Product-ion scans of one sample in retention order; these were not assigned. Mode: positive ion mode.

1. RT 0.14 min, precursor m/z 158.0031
125.0028|100%, 106.9921|79%, 97.0078|40%, 78.9973|16%, 78.0153|15%, 112.1123|7%, 94.1052|4%, 55.0754|4%

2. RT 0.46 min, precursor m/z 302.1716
256.1295|100%, 70.0655|79%, 284.1610|75%, 302.1706|70%, 238.1184|13%

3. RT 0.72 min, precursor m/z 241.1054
241.1047|100%, 99.0440|12%, 223.0955|11%, 78.0593|8%, 223.1324|7%, 167.0700|7%, 97.0651|7%, 95.0490|6%, 209.0778|6%, 135.0805|6%

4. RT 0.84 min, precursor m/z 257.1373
257.1361|100%, 111.0807|15%, 239.1271|11%, 99.0443|10%, 95.0493|10%, 221.1166|9%, 225.1231|9%, 193.0856|9%, 97.0650|9%, 179.1066|7%

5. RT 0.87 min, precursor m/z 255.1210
255.1206|100%, 237.1107|10%, 95.0493|9%, 184.1053|9%, 99.0444|8%, 127.0754|7%, 94.8580|7%

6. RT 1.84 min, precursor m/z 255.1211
255.1207|100%, 237.1111|13%, 99.0439|11%, 169.0860|10%, 109.0653|9%, 167.0709|8%, 219.1018|7%, 149.0967|6%, 153.0908|6%, 95.0496|6%

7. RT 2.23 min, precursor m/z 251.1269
251.1265|100%, 109.0649|13%, 99.0443|12%, 173.0968|12%, 233.1176|12%, 191.1068|11%, 169.1227|10%, 133.1019|10%, 123.0808|9%, 153.0909|9%

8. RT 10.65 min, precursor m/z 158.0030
125.0026|100%, 106.9920|91%, 97.0077|42%, 78.9973|19%, 112.1120|10%, 130.0081|7%, 77.9103|4%, 86.0966|4%, 148.0192|4%, 129.9796|3%

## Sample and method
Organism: Homo sapiens
MS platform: Q Exactive
Sample: material: skin swab
Title: Pharm vs Control Skin study
